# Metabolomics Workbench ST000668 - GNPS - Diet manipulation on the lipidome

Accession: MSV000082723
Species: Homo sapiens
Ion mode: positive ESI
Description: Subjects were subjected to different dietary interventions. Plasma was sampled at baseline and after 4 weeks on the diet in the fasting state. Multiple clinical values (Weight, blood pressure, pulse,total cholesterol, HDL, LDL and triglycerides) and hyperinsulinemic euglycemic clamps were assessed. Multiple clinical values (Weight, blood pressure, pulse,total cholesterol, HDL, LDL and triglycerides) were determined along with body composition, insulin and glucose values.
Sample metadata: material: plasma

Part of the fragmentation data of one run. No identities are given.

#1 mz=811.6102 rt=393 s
[124.9997, 3]
[184.0727, 100]
[185.0755, 14]
[186.0770, 9]
[522.3529, 2]
[784.5812, 67]

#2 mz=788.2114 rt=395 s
[184.0718, 45]
[185.0748, 16]
[186.0762, 14]
[187.0791, 2]
[364.2593, 6]
[385.2714, 16]
[607.5038, 6]
[748.5403, 100]
[784.5793, 2]

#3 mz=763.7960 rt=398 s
[184.0722, 17]
[579.5316, 7]
[746.5650, 100]

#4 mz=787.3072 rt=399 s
[184.0726, 100]
[185.0754, 25]
[186.0767, 15]
[731.6012, 20]
[784.5814, 3]
[785.0701, 3]

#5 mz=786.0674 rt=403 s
[124.9992, 2]
[184.0726, 100]
[185.0753, 16]
[186.0767, 3]

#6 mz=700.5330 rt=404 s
[279.2683, 6]
[311.2566, 10]
[337.2726, 100]
[364.2588, 39]
[390.2746, 4]
[417.3693, 3]
[445.3646, 17]
[460.2800, 6]
[537.4880, 4]
[559.5049, 23]

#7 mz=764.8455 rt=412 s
[124.9989, 4]
[184.0727, 100]
[185.0751, 9]
[186.0766, 10]
[187.0802, 2]
[496.3372, 3]
[579.5309, 11]
[760.5793, 50]

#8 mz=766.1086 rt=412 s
[184.0727, 76]
[185.0760, 3]
[186.0768, 3]
[579.5309, 9]
[625.5165, 2]
[760.5809, 12]
[764.5929, 100]

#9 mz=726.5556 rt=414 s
[184.0725, 8]
[337.2724, 100]
[363.2828, 4]
[390.2747, 46]
[460.2791, 6]
[577.5168, 78]
[579.5308, 19]
[585.5207, 55]
[694.5322, 4]
[718.5588, 87]

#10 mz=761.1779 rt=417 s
[86.0975, 3]
[124.9996, 7]
[184.0729, 100]
[184.9602, 5]
[185.0754, 24]
[758.1433, 3]
[759.1479, 9]

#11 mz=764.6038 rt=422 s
[184.0723, 28]
[185.0750, 4]
[186.0766, 3]
[579.5306, 6]
[604.5327, 23]
[745.5393, 4]
[745.6073, 100]
[764.5924, 35]

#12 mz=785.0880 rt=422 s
[184.0722, 100]
[185.0755, 10]
[186.0763, 3]
[579.5312, 13]
[604.5344, 13]
[745.6086, 80]
[760.5848, 4]
[764.5912, 73]
[782.5621, 4]
[783.5648, 6]

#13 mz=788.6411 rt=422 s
[124.9991, 3]
[184.0722, 100]
[185.0750, 40]
[186.0767, 17]
[784.5820, 3]
[785.5825, 5]
[786.0753, 9]

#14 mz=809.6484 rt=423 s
[184.0725, 43]
[185.0754, 1]
[626.5131, 2]
[750.5061, 2]
[786.5931, 2]
[788.6021, 9]
[791.6358, 1]
[809.6416, 100]

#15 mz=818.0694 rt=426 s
[184.0717, 21]
[341.3028, 4]
[506.3562, 2]
[627.5306, 53]
[760.5795, 11]
[768.5713, 100]

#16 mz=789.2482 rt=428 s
[184.0726, 100]
[185.0753, 29]
[186.0767, 17]
[784.5794, 23]
[787.0759, 4]

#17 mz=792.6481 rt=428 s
[184.0720, 33]
[185.0751, 5]
[186.0767, 3]
[651.5294, 10]
[788.6021, 28]
[789.6049, 100]

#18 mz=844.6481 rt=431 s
[184.0722, 23]
[774.5965, 73]
[786.5969, 100]
[844.6462, 23]

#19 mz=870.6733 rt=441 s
[184.0728, 45]
[185.0756, 8]
[812.6110, 23]
[813.6158, 100]

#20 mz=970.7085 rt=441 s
[184.0721, 17]
[628.5985, 8]
[646.6031, 2]
[812.6091, 70]
[813.6131, 100]
[870.6561, 19]
[952.7052, 9]
[970.7045, 10]

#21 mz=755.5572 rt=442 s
[184.0722, 51]
[614.5518, 4]
[746.6002, 100]
[755.5638, 15]

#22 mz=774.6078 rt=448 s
[184.0724, 38]
[185.0754, 2]
[764.6016, 3]
[772.6160, 83]
[774.6077, 100]

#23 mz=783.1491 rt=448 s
[184.0726, 31]
[185.0761, 3]
[361.2721, 7]
[387.2872, 12]
[392.2911, 5]
[418.3061, 5]
[637.5502, 14]
[772.6166, 24]
[774.6061, 100]
[778.5715, 78]

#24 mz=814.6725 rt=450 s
[184.0727, 100]
[185.0753, 17]
[186.0767, 9]
[762.5974, 70]
[812.0245, 2]

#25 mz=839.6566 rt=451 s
[184.0725, 100]
[185.0750, 9]
[833.6414, 5]
[836.9377, 3]

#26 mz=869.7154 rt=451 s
[184.0721, 15]
[811.6641, 20]
[838.6266, 14]
[839.6300, 100]
[869.7163, 3]

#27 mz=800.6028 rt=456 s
[184.0727, 49]
[185.0756, 3]
[788.6130, 5]
[796.6189, 100]

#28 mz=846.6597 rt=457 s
[184.0724, 29]
[788.6123, 100]
[796.6172, 16]
[800.5676, 3]
[800.6628, 63]
[846.6479, 43]

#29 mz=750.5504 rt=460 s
[88.1129, 3]
[184.0720, 35]
[339.2848, 5]
[605.5460, 5]
[660.5536, 3]
[746.5999, 100]
[750.5533, 16]

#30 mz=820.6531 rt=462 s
[184.0729, 63]
[628.5319, 3]
[752.5223, 3]
[762.5950, 11]
[793.6516, 2]
[811.5773, 3]
[811.6637, 100]

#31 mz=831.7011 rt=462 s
[184.0724, 27]
[762.5970, 6]
[773.6412, 4]
[811.6603, 28]
[820.6174, 9]
[822.6362, 100]
[831.6910, 30]

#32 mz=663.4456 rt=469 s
[262.2514, 7]
[337.2024, 11]
[383.1364, 16]
[413.2639, 64]
[449.2902, 7]
[449.3373, 26]
[495.2704, 36]
[551.3344, 27]
[607.3856, 22]
[663.4492, 100]

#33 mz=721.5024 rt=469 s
[59.0624, 5]
[413.2633, 12]
[439.2006, 5]
[495.2637, 25]
[551.3229, 26]
[580.5338, 5]
[607.3871, 36]
[663.4503, 100]
[680.4806, 8]
[721.5031, 35]

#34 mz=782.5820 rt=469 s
[184.0720, 33]
[413.2657, 8]
[495.2643, 23]
[551.3235, 20]
[580.5346, 8]
[607.3886, 33]
[663.4492, 100]
[680.4805, 8]
[721.5020, 60]
[721.5798, 9]

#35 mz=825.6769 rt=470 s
[184.0727, 41]
[185.0749, 1]
[638.5805, 5]
[663.4551, 3]
[762.5710, 10]
[763.5956, 2]
[782.5654, 7]
[806.5688, 5]
[821.6455, 52]
[825.6729, 100]

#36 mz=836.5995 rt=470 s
[184.0726, 30]
[638.5833, 3]
[653.5975, 3]
[762.5742, 6]
[777.5872, 5]
[782.5718, 3]
[806.5708, 3]
[821.6462, 31]
[824.6448, 41]
[825.6698, 100]

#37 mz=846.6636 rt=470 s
[184.0723, 23]
[653.5972, 5]
[777.5377, 6]
[777.5876, 8]
[788.6127, 100]
[821.6450, 18]
[824.6455, 25]
[825.6666, 67]
[836.6123, 75]
[836.6622, 31]

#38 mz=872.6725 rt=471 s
[184.0723, 28]
[787.5594, 4]
[788.6107, 100]
[814.6276, 56]
[821.6464, 7]
[824.6493, 8]
[825.6682, 24]
[836.6082, 24]
[836.6589, 15]
[846.6379, 60]

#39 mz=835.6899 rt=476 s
[383.3287, 4]
[652.5966, 50]
[776.5880, 100]
[832.9862, 3]

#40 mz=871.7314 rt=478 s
[184.0724, 51]
[185.0746, 5]
[796.6722, 3]
[813.6788, 100]
[814.6813, 68]
[871.7302, 14]

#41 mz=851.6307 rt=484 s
[184.0724, 61]
[185.0752, 7]
[612.6024, 4]
[627.5839, 6]
[630.6141, 11]
[751.5764, 16]
[792.5623, 9]
[792.6670, 29]
[810.6431, 100]
[848.9410, 3]

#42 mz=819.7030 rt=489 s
[184.0720, 4]
[626.5812, 14]
[643.5236, 3]
[750.5709, 23]
[760.6122, 3]
[761.5800, 2]
[774.6331, 25]
[809.5760, 8]
[809.6445, 100]

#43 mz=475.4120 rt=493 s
[57.0694, 6]
[107.0436, 6]
[121.0680, 27]
[149.0594, 100]
[163.1113, 8]
[163.1225, 13]
[167.0717, 15]
[419.3449, 17]
[449.2728, 8]
[449.3259, 33]

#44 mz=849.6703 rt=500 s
[184.0716, 3]
[640.5967, 16]
[666.6117, 3]
[764.5868, 31]
[790.6003, 8]
[823.6613, 100]
[849.6680, 54]

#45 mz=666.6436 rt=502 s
[149.0582, 22]
[163.1107, 6]
[167.0692, 8]
[413.2622, 17]
[419.3494, 85]
[475.4109, 100]
[478.3853, 4]
[531.4731, 12]
[548.4989, 64]
[666.6392, 12]

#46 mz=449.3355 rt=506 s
[59.0625, 100]
[149.0247, 7]
[165.0919, 5]
[177.0904, 4]
[197.1302, 2]
[205.1281, 3]
[383.3278, 26]
[383.3544, 6]
[429.2378, 7]
[429.3726, 13]

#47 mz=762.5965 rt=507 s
[184.0720, 42]
[383.3259, 2]
[550.6238, 34]
[758.5644, 100]
[762.5929, 40]

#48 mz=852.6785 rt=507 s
[184.0726, 37]
[758.5655, 5]
[762.5939, 4]
[788.6052, 10]
[788.6608, 8]
[810.5945, 24]
[827.6918, 100]
[852.6774, 81]

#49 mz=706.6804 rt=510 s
[59.0625, 18]
[264.2658, 3]
[604.6000, 2]
[607.3851, 2]
[612.6018, 2]
[630.6130, 21]
[648.6241, 4]
[663.4492, 5]
[680.6602, 40]
[706.6765, 100]

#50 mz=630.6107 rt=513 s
[149.0222, 100]
[167.0333, 16]
[191.0697, 9]
[209.0826, 7]
[264.2677, 17]
[279.1570, 7]
[391.2835, 18]
[586.5939, 6]
[604.5941, 25]
[630.6140, 26]

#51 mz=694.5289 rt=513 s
[149.0229, 94]
[167.0328, 20]
[209.0795, 21]
[264.2698, 53]
[391.2839, 34]
[579.5286, 100]
[604.6053, 21]
[630.6169, 58]
[631.6191, 19]
[694.5343, 22]

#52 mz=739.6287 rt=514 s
[59.0623, 21]
[264.2660, 9]
[295.2258, 9]
[369.3499, 100]
[579.5327, 49]
[604.6017, 9]
[630.6156, 21]
[694.5317, 13]
[698.6061, 40]
[739.6288, 54]

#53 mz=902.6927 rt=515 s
[184.0726, 16]
[654.6130, 1]
[778.6038, 2]
[815.6970, 27]
[837.6776, 10]
[841.7098, 13]
[873.6528, 4]
[873.7462, 3]
[899.8024, 1]
[902.6960, 100]

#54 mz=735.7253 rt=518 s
[88.1133, 6]
[184.0745, 4]
[266.2836, 19]
[284.2954, 3]
[478.3854, 8]
[550.6260, 100]
[614.6225, 22]
[630.6182, 6]
[632.6295, 90]
[735.7330, 22]

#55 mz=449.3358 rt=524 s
[59.0624, 100]
[59.0911, 3]
[149.0227, 43]
[167.0323, 12]
[191.0687, 2]
[279.1570, 4]
[391.2816, 21]
[436.3408, 22]
[449.3365, 14]

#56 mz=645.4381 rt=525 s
[250.2518, 6]
[252.2671, 3]
[264.2670, 37]
[282.2772, 5]
[588.6014, 2]
[600.6015, 10]
[618.6144, 100]
[636.6259, 18]
[645.4393, 48]

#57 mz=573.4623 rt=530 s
[59.0629, 8]
[149.0216, 100]
[167.0331, 16]
[191.0678, 6]
[209.0782, 9]
[279.1583, 6]
[383.3276, 13]
[391.2779, 24]
[445.3577, 4]

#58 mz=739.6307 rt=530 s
[59.0629, 51]
[369.3498, 79]
[370.3523, 16]
[383.3260, 15]
[391.2808, 18]
[439.3758, 9]
[656.5795, 17]
[698.6027, 19]
[726.6295, 49]
[739.6213, 100]

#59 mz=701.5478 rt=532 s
[195.0164, 8]
[219.0531, 10]
[219.0891, 7]
[279.0886, 11]
[333.2043, 6]
[369.3510, 28]
[414.2704, 32]
[679.5695, 12]
[679.6982, 8]
[701.5457, 100]

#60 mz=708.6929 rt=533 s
[59.0626, 33]
[264.2674, 1]
[279.0901, 3]
[333.2018, 3]
[369.3491, 4]
[414.2678, 6]
[492.4061, 2]
[632.6284, 3]
[701.5421, 26]
[708.6931, 100]
